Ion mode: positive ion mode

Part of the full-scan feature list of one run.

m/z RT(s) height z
399.258 934 8.2e1 1
595.475 934 7.8e1 1
818.500 934 6.6e1 -
787.489 934 6.1e1 -
291.195 934 6.1e1 -
696.446 934 5.6e1 -
635.430 934 5.6e1 -
675.454 934 4.6e1 -
598.488 934 4.3e1 -
267.163 934 3.0e1 -
435.291 934 1.3e2 1
452.288 934 6.0e1 -
838.578 934 5.2e1 -
951.574 934 4.5e1 -
382.247 934 4.3e1 -
885.493 934 4.1e1 -
661.404 934 3.9e1 -
497.295 934 3.6e1 -
656.421 934 3.3e1 -
686.442 934 3.2e1 -
453.299 934 3.2e1 -
615.401 935 1.2e2 -
451.284 935 1.1e2 -
381.242 935 7.5e1 -
315.196 935 5.7e1 -
282.280 935 5.2e1 -
681.407 935 4.8e1 -
695.430 935 4.4e1 -
635.418 935 4.2e1 -
638.286 935 4.1e1 -
582.416 935 4.1e1 -
661.424 935 3.5e1 -
469.294 935 3.2e1 -
634.423 935 1.1e2 -
597.487 935 9.4e1 -
665.404 935 9.3e1 -
729.469 935 7.5e1 -
744.467 935 6.9e1 -
654.272 935 6.8e1 -
767.457 935 6.1e1 -
812.562 935 6.0e1 -
736.494 935 5.7e1 -
688.445 935 5.3e1 -
452.293 935 5.2e1 -
830.517 935 5.0e1 -
883.465 935 4.8e1 -
756.556 936 1.2e2 -
784.579 936 8.4e1 -
467.280 936 6.5e1 -
745.443 936 5.1e1 -
648.416 936 4.5e1 -
959.609 936 3.9e1 -
884.495 936 3.8e1 -
823.543 936 1.1e2 -
843.465 936 7.0e1 1
337.273 936 5.4e1 -
613.460 936 4.8e1 -
184.985 936 4.3e1 -
644.454 936 4.3e1 -
434.286 936 4.1e1 -
497.303 936 3.7e1 -
710.407 936 3.5e1 -
765.469 937 1.1e2 -
727.441 937 9.7e1 -
335.258 937 7.5e1 -
749.444 937 7.4e1 -
655.280 937 6.0e1 -
529.390 937 4.8e1 -
748.455 937 4.7e1 -
338.340 937 3.9e1 -
686.451 937 3.6e1 -
802.517 937 8.9e1 -
732.441 937 8.2e1 -
625.450 937 7.5e1 1
725.431 937 7.1e1 -
818.513 937 5.2e1 -
692.421 937 4.9e1 -
433.294 937 3.8e1 -
961.588 937 3.7e1 -
737.475 937 3.5e1 -
491.376 937 3.0e1 -
726.464 938 8.9e1 -
597.494 938 8.6e1 -
728.469 938 8.5e1 -
760.508 938 7.3e1 -
643.460 938 7.0e1 -
716.464 938 4.0e1 -
767.470 938 7.8e1 -
752.493 938 5.8e1 -
745.454 938 4.6e1 -
138.978 938 3.8e1 -
731.455 939 1.2e2 1
720.449 939 6.4e1 -
717.279 939 6.5e1 -
675.443 939 4.7e1 -
742.514 939 4.1e1 -
585.449 939 3.6e1 -
788.517 939 3.5e1 -
730.491 940 9.5e1 -
804.522 940 8.6e1 -
783.458 940 7.6e1 -
693.422 940 7.1e1 -
719.304 940 5.4e1 -
807.489 940 5.4e1 -
748.466 940 5.0e1 -
672.287 940 9.1e1 -
817.504 940 7.2e1 -
798.546 940 7.0e1 -
531.394 940 6.2e1 -
529.396 940 5.2e1 -
701.293 940 5.2e1 -
964.626 940 4.8e1 -
803.502 941 1.1e2 -
673.293 941 7.3e1 -
489.356 941 4.6e1 -
667.282 941 4.4e1 -
733.284 941 4.0e1 -
707.260 941 5.4e1 1
686.300 941 4.8e1 -
598.492 941 4.2e1 -
738.511 941 3.5e1 -
338.345 942 3.1e1 -
691.281 942 9.3e1 -
724.491 942 5.5e1 -
734.459 942 5.5e1 -
633.408 942 3.8e1 -
597.494 943 5.7e1 -
784.583 943 5.4e1 -
817.519 943 5.2e1 -
689.278 943 3.4e1 -
505.381 943 3.2e1 -
581.423 943 3.0e1 -
243.887 943 4.1e1 -
656.286 943 3.2e1 -
714.480 944 8.6e1 -
640.289 944 8.1e1 -
572.472 944 5.8e1 -
601.419 944 4.8e1 -
596.487 944 3.4e1 -
337.276 944 3.0e1 -
801.505 944 1.3e2 -
636.265 944 9.2e1 -
675.226 944 4.8e1 -
652.281 944 3.6e1 -
797.436 944 3.3e1 -
647.405 944 3.0e1 -
729.454 945 8.2e1 -
970.600 945 5.1e1 -
687.268 945 4.9e1 -
692.420 945 3.2e1 -
585.449 945 9.5e1 1
628.464 945 3.7e1 -
138.981 945 3.2e1 -
788.517 946 9.2e1 -
805.521 946 7.1e1 -
687.278 946 5.2e1 -
976.576 946 3.6e1 1
961.604 946 3.4e1 -
654.280 946 3.4e1 -
658.405 946 3.1e1 -
787.497 946 1.3e2 -
786.489 946 1.1e2 -
655.283 946 6.9e1 -
827.482 946 6.4e1 -
679.373 946 4.6e1 -
637.634 946 4.4e1 -
964.619 946 4.4e1 1
182.962 946 3.9e1 -
190.962 946 3.6e1 -
632.406 946 3.5e1 -
262.251 946 3.3e1 -
643.256 946 3.1e1 -
609.453 947 1.0e2 1
578.276 947 6.2e1 1
709.466 947 3.3e1 -
395.216 947 3.2e1 -
706.432 947 3.0e1 -
806.531 947 6.6e1 -
802.489 947 4.6e1 -
885.540 947 3.2e1 -
627.464 948 9.0e1 1
781.504 948 8.9e1 -
748.492 948 6.9e1 -
746.465 948 4.7e1 -
754.521 948 4.6e1 -
720.427 948 3.9e1 -
956.615 948 3.1e1 -
143.963 948 4.5e1 -
708.467 948 3.8e1 -
789.507 949 1.1e2 1
529.391 949 1.0e2 1
803.467 949 1.0e2 -
759.424 949 6.7e1 -
934.656 949 5.3e1 -
757.404 949 4.9e1 -
739.424 949 4.2e1 -
853.594 949 3.3e1 -
975.586 949 3.3e1 -
837.464 949 3.0e1 -
589.489 949 1.1e2 -
